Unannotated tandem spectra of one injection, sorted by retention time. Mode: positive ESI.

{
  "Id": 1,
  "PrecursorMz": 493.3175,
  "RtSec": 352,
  "ions": [[476.082, 58], [471.230, 45], [435.237, 44], [421.209, 43], [411.152, 44], [382.187, 48], [382.148, 41], [366.843, 44], [341.249, 43], [226.912, 42], [216.091, 46], [212.128, 44], [200.018, 41], [184.100, 47], [171.059, 100], [153.075, 52], [142.054, 51], [135.110, 48]]
}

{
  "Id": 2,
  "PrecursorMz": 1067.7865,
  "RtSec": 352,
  "ions": [[786.851, 16], [661.711, 14], [627.833, 21], [611.749, 19], [558.359, 15], [555.365, 15], [554.376, 38], [553.382, 100], [538.448, 19], [471.805, 13], [462.924, 16], [460.888, 18], [405.145, 14], [361.166, 14], [313.187, 19], [236.779, 15], [217.061, 17], [145.834, 14]]
}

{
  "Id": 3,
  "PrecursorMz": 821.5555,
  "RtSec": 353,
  "ions": [[795.534, 15], [693.647, 27], [624.710, 17], [615.086, 16], [572.333, 17], [550.028, 17], [539.386, 30], [538.402, 44], [537.392, 100], [471.827, 15], [445.092, 15], [437.208, 22], [405.189, 21], [386.182, 28], [379.930, 29], [307.127, 18], [301.081, 18], [125.091, 17]]
}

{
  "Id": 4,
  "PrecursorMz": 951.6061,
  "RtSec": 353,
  "ions": [[770.522, 23], [766.329, 29], [700.288, 21], [601.064, 24], [599.357, 24], [538.396, 22], [537.400, 31], [494.828, 23], [438.191, 27], [437.189, 100], [407.194, 21], [405.162, 40], [404.192, 19], [371.151, 22], [332.221, 20], [314.948, 22], [262.913, 29], [243.947, 22]]
}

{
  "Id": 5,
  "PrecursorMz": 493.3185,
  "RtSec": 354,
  "ions": [[493.313, 100], [465.788, 11], [421.234, 10], [407.149, 12], [405.172, 11], [404.179, 10], [381.195, 21], [378.038, 11], [365.167, 12], [250.956, 11], [243.119, 12], [225.113, 10], [203.157, 10], [175.929, 12], [155.070, 15], [145.981, 10], [118.064, 13], [107.074, 14]]
}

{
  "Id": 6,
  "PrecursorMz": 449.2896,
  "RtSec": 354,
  "ions": [[423.184, 100], [419.185, 86], [405.156, 70], [359.250, 95], [351.136, 77], [322.937, 71], [321.209, 75], [319.979, 70], [287.867, 77], [270.025, 66], [252.184, 71], [247.719, 93], [246.090, 73], [231.788, 79], [230.058, 66], [215.103, 71], [115.003, 73], [90.975, 79]]
}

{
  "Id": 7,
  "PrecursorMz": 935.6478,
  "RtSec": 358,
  "ions": [[810.694, 8], [729.287, 9], [640.286, 9], [537.389, 10], [501.709, 9], [422.235, 23], [421.231, 100], [420.180, 15], [419.186, 51], [389.694, 9], [321.141, 32], [316.114, 9], [243.086, 9], [221.057, 8], [204.057, 12], [147.007, 8], [146.981, 9], [120.985, 9]]
}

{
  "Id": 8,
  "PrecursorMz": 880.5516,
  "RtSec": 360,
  "ions": [[590.322, 16], [557.168, 15], [539.397, 16], [538.585, 15], [538.407, 25], [538.377, 16], [537.395, 26], [521.376, 15], [455.149, 15], [367.139, 18], [365.133, 100], [350.857, 16], [323.159, 16], [248.195, 17], [234.984, 16], [175.950, 18], [170.005, 19], [158.959, 18]]
}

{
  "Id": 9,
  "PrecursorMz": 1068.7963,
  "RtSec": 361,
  "ions": [[785.923, 22], [607.909, 21], [557.540, 20], [556.366, 24], [555.363, 25], [554.874, 21], [554.374, 29], [553.370, 100], [552.392, 18], [538.383, 25], [535.740, 20], [420.017, 22], [357.137, 24], [314.284, 18], [314.181, 27], [313.186, 23], [302.786, 25], [264.205, 20]]
}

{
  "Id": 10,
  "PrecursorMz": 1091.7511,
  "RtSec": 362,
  "ions": [[721.712, 18], [679.000, 15], [581.347, 19], [580.347, 25], [579.333, 46], [578.335, 42], [577.327, 100], [571.747, 16], [538.398, 16], [537.362, 15], [535.979, 16], [410.137, 18], [409.142, 54], [394.329, 15], [392.036, 19], [369.439, 18], [240.962, 46], [225.989, 17]]
}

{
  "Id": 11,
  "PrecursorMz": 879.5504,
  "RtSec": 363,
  "ions": [[875.479, 18], [788.140, 18], [642.953, 17], [539.393, 20], [538.386, 47], [537.397, 59], [408.183, 17], [386.201, 24], [366.150, 26], [365.134, 100], [363.245, 21], [360.897, 19], [341.967, 22], [322.123, 22], [284.708, 22], [274.933, 20], [158.967, 23], [92.095, 19]]
}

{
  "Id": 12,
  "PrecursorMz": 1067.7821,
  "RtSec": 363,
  "ions": [[1032.635, 15], [943.352, 11], [729.674, 14], [605.047, 16], [557.268, 11], [554.378, 39], [553.369, 100], [551.321, 12], [550.784, 11], [538.382, 13], [537.391, 38], [414.148, 12], [406.163, 12], [371.167, 20], [314.185, 14], [313.176, 33], [288.922, 17], [242.159, 14]]
}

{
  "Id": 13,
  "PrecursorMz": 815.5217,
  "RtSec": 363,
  "ions": [[815.522, 100], [539.381, 35], [538.402, 41], [537.391, 85], [532.800, 23], [496.995, 21], [450.326, 23], [385.163, 22], [360.337, 23], [357.156, 21], [331.206, 25], [328.877, 22], [305.159, 29], [304.138, 19], [246.027, 21], [234.987, 22], [229.142, 24], [140.078, 28]]
}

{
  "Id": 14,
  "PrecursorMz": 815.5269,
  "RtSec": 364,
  "ions": [[729.404, 34], [661.045, 22], [592.341, 24], [555.376, 25], [538.397, 51], [537.396, 100], [419.198, 22], [369.210, 24], [346.679, 21], [329.144, 29], [303.208, 20], [262.910, 27], [236.956, 21], [227.127, 21], [214.109, 19], [207.111, 23], [199.092, 31], [127.035, 20]]
}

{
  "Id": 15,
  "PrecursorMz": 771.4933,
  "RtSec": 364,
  "ions": [[771.485, 100], [706.533, 10], [699.414, 11], [686.827, 11], [685.399, 10], [670.381, 10], [660.365, 11], [603.980, 11], [539.385, 12], [536.763, 11], [440.873, 10], [418.888, 11], [363.093, 10], [329.256, 10], [315.188, 27], [271.151, 10], [158.954, 13], [157.080, 11]]
}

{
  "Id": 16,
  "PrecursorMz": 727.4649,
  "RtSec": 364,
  "ions": [[727.459, 100], [687.453, 15], [641.383, 16], [582.030, 18], [537.394, 17], [501.237, 19], [459.095, 17], [445.856, 18], [405.473, 15], [375.269, 14], [328.942, 17], [314.150, 17], [287.141, 15], [267.076, 15], [253.007, 15], [226.947, 14], [223.138, 15], [199.095, 17]]
}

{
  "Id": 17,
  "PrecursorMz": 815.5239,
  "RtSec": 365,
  "ions": [[778.081, 17], [710.729, 19], [700.045, 27], [599.600, 21], [539.433, 19], [538.390, 45], [537.392, 100], [535.201, 19], [532.887, 20], [488.948, 17], [483.016, 20], [477.441, 19], [396.822, 19], [371.209, 23], [305.169, 27], [301.146, 18], [271.145, 17], [253.013, 23]]
}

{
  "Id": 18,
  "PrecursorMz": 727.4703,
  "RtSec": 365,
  "ions": [[724.629, 68], [687.443, 79], [641.345, 89], [543.307, 69], [520.731, 76], [500.885, 85], [462.894, 71], [402.173, 100], [398.144, 79], [228.130, 68], [216.087, 87], [210.089, 69], [199.087, 68], [186.087, 92], [170.086, 71], [165.120, 77], [155.069, 82], [152.834, 98]]
}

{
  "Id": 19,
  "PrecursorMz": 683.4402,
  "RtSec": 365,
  "ions": [[680.470, 72], [653.671, 63], [614.320, 61], [537.392, 100], [511.075, 64], [458.706, 73], [419.267, 61], [388.073, 67], [347.165, 75], [331.119, 60], [330.120, 64], [314.100, 64], [300.911, 61], [243.125, 64], [215.085, 60], [197.979, 67], [156.074, 64], [142.059, 64]]
}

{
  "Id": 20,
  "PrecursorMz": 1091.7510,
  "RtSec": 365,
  "ions": [[592.661, 22], [581.338, 23], [580.329, 27], [579.328, 54], [578.337, 54], [577.330, 100], [564.139, 17], [558.019, 16], [537.396, 18], [525.771, 16], [500.769, 16], [411.144, 31], [410.148, 23], [409.144, 41], [389.156, 20], [387.141, 20], [242.957, 16], [240.951, 31]]
}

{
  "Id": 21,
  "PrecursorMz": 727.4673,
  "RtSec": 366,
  "ions": [[727.461, 100], [642.375, 6], [641.361, 5], [581.516, 4], [537.394, 7], [507.269, 5], [435.223, 6], [375.200, 7], [306.120, 4], [280.966, 4], [262.129, 4], [244.121, 4], [229.105, 4], [214.115, 9], [186.106, 5], [171.061, 4], [141.060, 4], [140.125, 4]]
}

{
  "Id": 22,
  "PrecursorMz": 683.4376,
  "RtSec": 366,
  "ions": [[683.435, 100], [680.567, 6], [680.476, 6], [633.195, 6], [611.343, 7], [599.333, 6], [597.320, 8], [537.403, 5], [513.228, 6], [508.980, 7], [457.424, 6], [419.224, 6], [373.967, 5], [331.177, 12], [315.181, 6], [202.078, 6], [199.094, 6], [186.083, 6]]
}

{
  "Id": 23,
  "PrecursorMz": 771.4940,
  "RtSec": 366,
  "ions": [[771.488, 100], [769.695, 12], [769.483, 14], [748.281, 11], [714.390, 12], [702.602, 13], [616.824, 11], [573.181, 12], [569.551, 13], [537.389, 36], [473.146, 15], [455.859, 12], [364.285, 12], [362.301, 12], [244.117, 11], [243.117, 11], [216.083, 15], [132.985, 15]]
}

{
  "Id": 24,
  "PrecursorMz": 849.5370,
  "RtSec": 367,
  "ions": [[807.996, 14], [754.971, 10], [551.573, 14], [538.395, 30], [537.393, 100], [523.328, 10], [453.974, 11], [438.953, 9], [410.833, 10], [392.856, 10], [347.940, 9], [335.135, 26], [332.870, 10], [310.972, 9], [301.139, 11], [296.868, 10], [216.885, 11], [198.784, 11]]
}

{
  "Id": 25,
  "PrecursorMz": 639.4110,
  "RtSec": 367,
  "ions": [[639.404, 100], [553.304, 15], [522.800, 12], [476.255, 13], [418.334, 11], [391.190, 11], [385.166, 22], [370.197, 11], [363.192, 13], [287.150, 11], [250.175, 12], [234.993, 11], [218.983, 15], [216.979, 11], [199.089, 12], [185.076, 11], [155.071, 13], [130.980, 12]]
}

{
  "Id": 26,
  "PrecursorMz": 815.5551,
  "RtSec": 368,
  "ions": [[540.396, 2], [539.393, 18], [538.394, 28], [537.392, 100], [301.140, 7]]
}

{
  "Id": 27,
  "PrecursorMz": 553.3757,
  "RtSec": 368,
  "ions": [[551.344, 100], [550.592, 28], [516.421, 23], [506.330, 24], [420.258, 26], [372.064, 30], [314.185, 29], [292.842, 28], [288.012, 22], [275.161, 25], [271.148, 23], [240.061, 32], [216.235, 25], [201.015, 36], [133.082, 23], [115.965, 22], [111.037, 33], [95.011, 37]]
}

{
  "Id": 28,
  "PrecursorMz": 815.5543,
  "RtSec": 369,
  "ions": [[541.406, 4], [540.404, 3], [539.389, 15], [538.394, 42], [537.611, 3], [537.509, 4], [537.394, 100], [537.224, 3], [535.450, 2], [526.556, 2], [414.460, 2], [412.234, 2], [369.205, 6], [352.103, 2], [323.263, 2], [301.142, 8], [236.800, 3], [233.081, 3]]
}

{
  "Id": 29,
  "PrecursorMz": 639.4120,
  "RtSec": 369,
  "ions": [[639.408, 100], [637.228, 3], [554.301, 4], [553.295, 6], [539.122, 3], [537.402, 3], [513.266, 4], [461.187, 3], [385.176, 4], [375.200, 4], [316.188, 4], [287.146, 4], [201.083, 3], [200.099, 3], [170.096, 3], [155.067, 4], [142.063, 4], [111.048, 4]]
}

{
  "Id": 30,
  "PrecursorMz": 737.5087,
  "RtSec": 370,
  "ions": [[737.503, 100], [735.979, 17], [735.466, 23], [721.440, 14], [650.439, 13], [617.096, 20], [571.262, 18], [537.401, 22], [516.769, 18], [515.038, 15], [460.298, 20], [328.195, 15], [315.170, 20], [298.173, 16], [250.175, 14], [240.959, 13], [223.034, 16], [201.074, 18]]
}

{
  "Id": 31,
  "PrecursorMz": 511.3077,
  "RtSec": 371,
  "ions": [[511.301, 100], [508.327, 42], [388.046, 23], [387.124, 25], [364.984, 25], [280.266, 26], [237.112, 26], [228.142, 24], [200.043, 22], [183.070, 25], [160.963, 30], [148.083, 22], [143.015, 71], [133.031, 26], [119.012, 26], [104.997, 31], [103.055, 29], [89.006, 24]]
}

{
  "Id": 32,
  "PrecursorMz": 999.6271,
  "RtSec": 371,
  "ions": [[753.451, 2], [752.958, 2], [513.308, 6], [512.304, 36], [511.303, 100], [508.289, 3], [490.323, 2], [489.319, 14], [345.206, 4], [327.190, 5], [310.186, 2], [309.183, 5], [143.015, 2], [127.112, 3]]
}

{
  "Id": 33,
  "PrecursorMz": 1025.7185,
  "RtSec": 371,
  "ions": [[539.396, 12], [538.396, 39], [537.392, 100], [489.316, 2]]
}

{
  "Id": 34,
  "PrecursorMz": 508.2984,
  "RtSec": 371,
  "ions": [[506.339, 58], [504.947, 59], [421.239, 87], [421.204, 100], [403.799, 59], [281.961, 60], [259.119, 60], [249.081, 79], [249.055, 60], [245.092, 55], [227.166, 55], [209.132, 59], [201.091, 59], [171.064, 56], [142.064, 63], [127.037, 59], [121.068, 69], [117.018, 55]]
}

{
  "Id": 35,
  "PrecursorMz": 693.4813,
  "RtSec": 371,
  "ions": [[693.473, 100], [537.375, 11], [533.278, 12], [526.008, 13], [521.122, 11], [489.313, 20], [482.399, 10], [476.294, 10], [385.181, 14], [361.090, 13], [347.168, 15], [263.116, 10], [243.061, 11], [203.143, 12], [191.948, 13], [191.141, 11], [181.077, 15], [146.053, 13]]
}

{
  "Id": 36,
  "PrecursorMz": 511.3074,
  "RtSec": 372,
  "ions": [[509.338, 45], [508.337, 41], [468.769, 13], [429.966, 16], [429.286, 12], [382.186, 14], [337.110, 15], [298.196, 18], [259.109, 15], [238.109, 18], [201.119, 13], [179.044, 17], [169.196, 12], [143.014, 100], [133.029, 17], [115.018, 29], [104.998, 27], [89.008, 24]]
}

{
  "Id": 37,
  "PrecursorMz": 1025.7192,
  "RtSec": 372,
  "ions": [[540.391, 4], [539.390, 13], [538.393, 34], [538.331, 2], [537.392, 100], [537.168, 2], [535.554, 2], [534.890, 3], [490.264, 2]]
}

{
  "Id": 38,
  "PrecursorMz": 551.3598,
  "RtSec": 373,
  "ions": [[551.353, 100], [549.366, 4], [511.285, 6], [479.265, 9], [465.249, 14], [433.738, 4], [375.138, 4], [369.393, 5], [331.168, 6], [229.072, 4], [199.095, 7], [171.109, 4], [156.076, 4], [127.037, 8], [119.135, 4], [117.063, 4], [112.049, 4], [93.072, 5]]
}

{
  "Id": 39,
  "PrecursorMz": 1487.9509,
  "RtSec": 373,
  "ions": [[1004.714, 15], [823.683, 21], [796.638, 14], [538.437, 24], [538.384, 23], [514.969, 14], [513.310, 16], [512.309, 48], [512.204, 16], [511.303, 100], [489.326, 14], [487.926, 18], [487.806, 17], [474.922, 16], [434.750, 16], [383.078, 14], [374.945, 14], [298.045, 18]]
}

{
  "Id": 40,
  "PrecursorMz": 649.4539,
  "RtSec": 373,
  "ions": [[649.447, 100], [631.472, 8], [537.361, 8], [516.275, 10], [512.285, 10], [482.267, 8], [451.293, 9], [441.052, 8], [438.839, 8], [403.167, 7], [361.100, 8], [325.044, 10], [311.129, 8], [260.090, 7], [243.135, 7], [243.079, 8], [180.980, 9], [158.974, 10]]
}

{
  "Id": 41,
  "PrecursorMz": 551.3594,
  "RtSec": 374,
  "ions": [[551.353, 100], [544.124, 9], [465.234, 7], [429.303, 9], [375.250, 10], [319.054, 10], [313.191, 8], [220.999, 7], [189.072, 8], [186.084, 7], [156.075, 7], [142.054, 8], [141.048, 7], [136.941, 9], [133.972, 8], [127.037, 8], [115.961, 7], [111.038, 7]]
}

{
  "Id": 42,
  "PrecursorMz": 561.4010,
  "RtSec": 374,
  "ions": [[561.394, 100], [552.443, 3], [532.349, 5], [519.523, 3], [519.319, 3], [517.393, 3], [494.712, 3], [490.132, 4], [477.350, 3], [420.143, 4], [395.155, 3], [393.210, 5], [385.177, 5], [305.215, 3], [301.143, 6], [298.933, 4], [226.950, 3], [163.010, 4]]
}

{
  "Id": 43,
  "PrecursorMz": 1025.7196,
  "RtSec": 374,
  "ions": [[873.906, 24], [813.962, 30], [796.999, 24], [691.221, 32], [572.347, 36], [545.076, 27], [538.391, 77], [537.394, 100], [535.758, 25], [523.801, 35], [514.243, 22], [476.107, 30], [423.823, 23], [408.862, 31], [369.209, 23], [359.156, 27], [347.183, 23], [340.804, 25]]
}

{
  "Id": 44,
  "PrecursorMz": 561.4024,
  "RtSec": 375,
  "ions": [[558.447, 96], [521.099, 75], [506.831, 100], [459.214, 93], [420.915, 82], [411.042, 82], [408.383, 73], [399.014, 73], [393.209, 100], [389.278, 71], [379.336, 82], [311.161, 71], [302.346, 100], [300.004, 88], [220.024, 98], [173.136, 80], [126.050, 77], [107.128, 77]]
}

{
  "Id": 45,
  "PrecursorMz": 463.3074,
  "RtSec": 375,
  "ions": [[401.215, 37], [391.218, 36], [377.185, 100], [375.246, 43], [337.156, 62], [332.994, 42], [328.231, 41], [295.200, 36], [285.017, 46], [243.120, 43], [222.986, 35], [220.940, 38], [215.089, 74], [170.086, 34], [155.067, 41], [148.075, 37], [141.066, 44], [133.062, 32]]
}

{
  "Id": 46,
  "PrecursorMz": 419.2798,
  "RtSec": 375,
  "ions": [[419.274, 100], [370.128, 8], [368.281, 11], [360.352, 8], [358.221, 7], [348.850, 11], [321.344, 9], [320.204, 9], [296.889, 11], [293.132, 9], [235.998, 8], [226.746, 9], [206.962, 7], [206.904, 9], [167.910, 8], [133.111, 11], [127.036, 11], [110.975, 8]]
}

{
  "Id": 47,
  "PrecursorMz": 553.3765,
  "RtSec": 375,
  "ions": [[551.354, 100], [547.169, 16], [522.340, 20], [467.663, 21], [444.214, 17], [401.172, 24], [400.263, 22], [383.417, 18], [381.918, 26], [365.216, 24], [354.194, 18], [288.161, 17], [256.147, 16], [220.987, 26], [133.088, 22], [127.033, 22], [120.989, 23], [111.044, 21]]
}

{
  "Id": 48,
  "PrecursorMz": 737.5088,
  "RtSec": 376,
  "ions": [[725.400, 44], [684.195, 43], [605.115, 51], [553.379, 53], [541.305, 47], [540.092, 45], [537.405, 100], [418.879, 47], [394.929, 47], [392.848, 50], [377.853, 48], [334.925, 50], [260.867, 49], [241.147, 42], [237.882, 52], [187.175, 49], [165.085, 47], [101.059, 57]]
}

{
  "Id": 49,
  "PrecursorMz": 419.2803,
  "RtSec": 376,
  "ions": [[419.274, 100], [364.269, 14], [363.992, 11], [353.991, 9], [331.231, 10], [299.129, 10], [293.135, 19], [288.127, 10], [273.269, 10], [254.922, 10], [237.039, 15], [217.043, 13], [201.051, 12], [200.099, 10], [181.125, 11], [159.042, 11], [133.061, 14], [121.031, 9]]
}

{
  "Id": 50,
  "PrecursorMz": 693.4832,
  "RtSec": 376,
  "ions": [[557.384, 76], [538.410, 74], [528.645, 59], [494.154, 64], [484.495, 66], [474.753, 60], [441.901, 60], [405.200, 64], [385.180, 59], [383.148, 62], [368.147, 71], [360.216, 66], [329.147, 69], [244.161, 71], [235.820, 76], [219.018, 81], [199.935, 100], [144.963, 66]]
}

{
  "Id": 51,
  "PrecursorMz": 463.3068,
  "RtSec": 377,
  "ions": [[419.169, 67], [418.155, 72], [407.278, 67], [401.183, 75], [389.234, 75], [365.144, 67], [340.268, 61], [329.137, 66], [323.209, 67], [261.170, 74], [238.945, 62], [234.994, 61], [203.957, 61], [197.025, 67], [179.089, 72], [163.015, 100], [157.067, 62], [146.094, 64]]
}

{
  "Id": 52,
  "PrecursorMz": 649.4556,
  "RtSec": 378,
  "ions": [[642.867, 51], [624.764, 54], [589.328, 51], [567.410, 45], [539.401, 54], [538.409, 100], [537.390, 49], [502.459, 62], [491.424, 58], [439.099, 47], [424.820, 53], [403.184, 46], [385.160, 49], [317.166, 60], [299.932, 46], [296.875, 62], [216.982, 58], [146.983, 63]]
}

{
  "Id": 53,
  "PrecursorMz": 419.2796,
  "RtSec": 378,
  "ions": [[416.326, 59], [415.875, 73], [412.990, 86], [345.139, 59], [343.883, 91], [327.183, 84], [293.132, 48], [288.296, 27], [257.896, 75], [235.054, 86], [234.993, 91], [216.982, 45], [213.138, 45], [202.080, 100], [140.042, 77], [125.069, 84]]
}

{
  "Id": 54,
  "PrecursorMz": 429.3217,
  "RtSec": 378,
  "ions": [[429.316, 100], [427.309, 14], [311.277, 10], [300.946, 10], [290.928, 8], [283.176, 9], [261.128, 7], [253.257, 11], [251.736, 8], [234.975, 8], [216.984, 10], [209.121, 8], [203.001, 8], [174.087, 9], [147.017, 8], [137.137, 11], [134.071, 9], [121.101, 10]]
}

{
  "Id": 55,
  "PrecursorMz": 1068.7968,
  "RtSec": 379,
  "ions": [[896.182, 20], [610.292, 17], [555.379, 55], [554.373, 42], [553.380, 100], [553.108, 17], [538.379, 17], [537.420, 17], [498.838, 17], [379.856, 17], [314.174, 16], [313.177, 38], [265.089, 18], [263.194, 20], [256.262, 19], [229.111, 17], [216.914, 20], [211.803, 22]]
}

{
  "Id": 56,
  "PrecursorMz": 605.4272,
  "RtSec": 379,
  "ions": [[605.423, 100], [603.506, 8], [603.071, 6], [538.394, 7], [537.393, 25], [537.316, 6], [482.788, 6], [466.167, 6], [451.522, 8], [442.015, 8], [423.274, 6], [420.160, 6], [392.205, 8], [372.249, 7], [358.771, 7], [299.814, 10], [219.062, 6], [157.015, 8]]
}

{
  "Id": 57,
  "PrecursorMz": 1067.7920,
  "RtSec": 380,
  "ions": [[1016.491, 12], [850.507, 10], [829.297, 16], [616.365, 14], [555.378, 21], [554.377, 15], [553.373, 100], [552.392, 11], [551.397, 12], [539.405, 12], [538.403, 23], [538.369, 11], [537.394, 19], [483.891, 13], [481.154, 15], [343.831, 12], [314.174, 11], [313.181, 36]]
}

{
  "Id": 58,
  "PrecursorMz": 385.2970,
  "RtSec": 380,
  "ions": [[382.350, 64], [339.186, 72], [318.951, 61], [308.957, 57], [274.910, 56], [267.158, 69], [243.015, 54], [236.895, 69], [232.817, 69], [217.102, 59], [213.042, 100], [210.103, 62], [206.081, 85], [182.992, 67], [181.978, 61], [145.095, 87], [133.100, 61], [110.972, 70]]
}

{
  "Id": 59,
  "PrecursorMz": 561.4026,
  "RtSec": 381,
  "ions": [[561.395, 100], [558.268, 4], [552.307, 4], [522.399, 4], [517.556, 4], [502.137, 4], [493.504, 4], [491.781, 5], [442.914, 4], [371.152, 5], [367.666, 6], [354.819, 4], [341.043, 4], [333.233, 4], [305.100, 4], [294.814, 5], [227.953, 4], [137.004, 4]]
}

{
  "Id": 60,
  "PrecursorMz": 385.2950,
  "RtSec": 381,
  "ions": [[385.291, 100], [357.238, 18], [305.294, 14], [290.178, 19], [285.178, 17], [270.892, 14], [263.132, 13], [253.098, 13], [245.132, 17], [227.205, 16], [219.021, 14], [196.029, 17], [169.028, 16], [163.068, 16], [144.965, 16], [133.063, 14], [132.971, 14], [107.080, 19]]
}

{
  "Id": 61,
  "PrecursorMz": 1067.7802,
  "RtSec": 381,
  "ions": [[903.417, 23], [554.377, 53], [553.378, 100], [552.326, 21], [551.414, 22], [539.371, 22], [538.433, 20], [537.389, 23], [521.253, 21], [511.097, 31], [509.415, 24], [428.367, 20], [408.862, 19], [340.158, 20], [321.216, 22], [314.174, 22], [313.179, 34], [312.184, 22]]
}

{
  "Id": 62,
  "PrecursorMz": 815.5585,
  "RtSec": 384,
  "ions": [[812.504, 10], [603.399, 11], [599.323, 12], [583.111, 11], [539.392, 10], [538.392, 26], [537.388, 100], [536.344, 10], [501.202, 11], [467.203, 12], [393.906, 10], [393.780, 10], [299.239, 10], [297.237, 10], [284.295, 11], [217.865, 11], [115.024, 11], [72.071, 12]]
}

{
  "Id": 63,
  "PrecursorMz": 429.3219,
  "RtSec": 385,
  "ions": [[415.217, 76], [345.172, 70], [329.845, 78], [314.385, 70], [310.880, 94], [290.992, 100], [280.032, 96], [277.895, 76], [243.086, 94], [226.141, 89], [212.092, 74], [202.086, 74], [154.108, 91], [144.965, 74], [120.095, 76], [119.081, 81], [102.118, 98], [91.021, 96]]
}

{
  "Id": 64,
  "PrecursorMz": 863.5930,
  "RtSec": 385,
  "ions": [[572.327, 13], [540.392, 12], [539.403, 41], [538.394, 24], [537.390, 85], [536.527, 12], [418.175, 12], [351.177, 13], [350.294, 11], [350.182, 31], [349.256, 12], [349.233, 16], [349.174, 100], [346.727, 12], [346.241, 12], [175.029, 11], [155.049, 11], [144.853, 13]]
}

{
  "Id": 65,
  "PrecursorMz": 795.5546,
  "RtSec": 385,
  "ions": [[599.341, 61], [569.554, 47], [538.388, 54], [537.368, 53], [535.882, 100], [534.894, 78], [451.285, 54], [450.288, 58], [425.147, 48], [404.199, 57], [387.179, 59], [385.173, 57], [384.162, 59], [373.905, 54], [367.691, 57], [331.126, 54], [254.954, 61], [216.982, 53]]
}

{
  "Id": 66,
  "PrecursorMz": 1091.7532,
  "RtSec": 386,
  "ions": [[581.333, 13], [580.326, 30], [579.487, 20], [579.330, 63], [578.331, 100], [577.331, 80], [575.937, 18], [566.310, 16], [537.384, 19], [513.863, 13], [507.131, 13], [417.105, 14], [409.150, 67], [405.805, 18], [321.908, 14], [242.971, 17], [240.952, 25], [175.797, 14]]
}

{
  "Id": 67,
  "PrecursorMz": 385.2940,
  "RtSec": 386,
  "ions": [[375.018, 84], [343.226, 73], [320.862, 84], [283.161, 91], [275.098, 88], [271.800, 100], [261.179, 91], [244.070, 82], [219.796, 84], [216.971, 73], [206.936, 73], [201.004, 75], [197.067, 80], [196.115, 75], [184.113, 82], [178.882, 89], [177.972, 79], [119.092, 100]]
}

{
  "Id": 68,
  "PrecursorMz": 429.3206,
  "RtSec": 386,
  "ions": [[429.317, 100], [425.972, 19], [396.370, 26], [390.228, 16], [383.463, 30], [380.208, 22], [349.181, 17], [280.958, 21], [272.161, 18], [241.165, 27], [233.220, 20], [226.923, 30], [216.973, 16], [203.074, 20], [183.120, 24], [154.081, 21], [112.889, 18], [95.048, 30]]
}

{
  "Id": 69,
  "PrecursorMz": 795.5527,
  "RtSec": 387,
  "ions": [[793.530, 51], [661.433, 52], [659.366, 82], [599.843, 54], [569.725, 51], [538.395, 56], [537.398, 97], [536.397, 84], [535.886, 49], [534.888, 52], [534.373, 100], [504.177, 52], [502.725, 70], [452.774, 53], [451.283, 57], [395.008, 48], [387.163, 51], [242.087, 53]]
}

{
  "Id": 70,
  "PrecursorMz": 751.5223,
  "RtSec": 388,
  "ions": [[751.513, 100], [726.136, 14], [711.403, 12], [678.719, 12], [637.343, 18], [602.387, 11], [600.361, 14], [538.391, 12], [490.869, 18], [440.944, 12], [416.992, 13], [400.128, 12], [386.178, 16], [256.065, 12], [234.990, 13], [219.177, 17], [133.086, 11], [101.055, 13]]
}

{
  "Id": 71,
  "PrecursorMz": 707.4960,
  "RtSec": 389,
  "ions": [[707.490, 100], [692.970, 3], [686.306, 4], [550.345, 4], [538.399, 6], [537.388, 8], [525.278, 5], [509.088, 4], [482.959, 5], [476.776, 4], [424.278, 3], [383.305, 3], [360.190, 4], [326.758, 4], [326.186, 5], [300.853, 4], [219.000, 10], [165.064, 5]]
}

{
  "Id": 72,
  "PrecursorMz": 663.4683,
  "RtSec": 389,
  "ions": [[663.465, 100], [660.943, 4], [653.534, 3], [619.685, 4], [542.385, 4], [520.881, 3], [493.324, 3], [482.259, 5], [481.252, 4], [448.259, 4], [425.410, 4], [385.670, 4], [309.188, 3], [237.164, 4], [224.967, 4], [184.889, 5], [183.000, 4], [159.004, 4]]
}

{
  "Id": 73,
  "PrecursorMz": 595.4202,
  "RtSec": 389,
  "ions": [[593.354, 27], [568.368, 37], [540.407, 33], [537.392, 38], [413.184, 26], [400.144, 29], [394.823, 31], [389.262, 35], [374.838, 26], [331.166, 26], [311.249, 34], [310.207, 34], [309.202, 100], [228.115, 31], [220.018, 30], [171.061, 34], [139.107, 40], [87.082, 33]]
}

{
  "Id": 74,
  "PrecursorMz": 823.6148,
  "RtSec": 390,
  "ions": [[821.526, 8], [728.503, 9], [722.418, 10], [667.740, 9], [555.662, 8], [539.396, 45], [538.391, 63], [537.393, 100], [516.375, 8], [514.758, 8], [510.472, 10], [497.426, 11], [456.956, 12], [451.933, 8], [449.790, 8], [446.108, 8], [376.941, 11], [351.894, 12]]
}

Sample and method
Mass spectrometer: maXis
Sample: extract: methanol; dose: 10 µM; run type: standard
Title: NIH Pharmacologically Active Library
MassIVE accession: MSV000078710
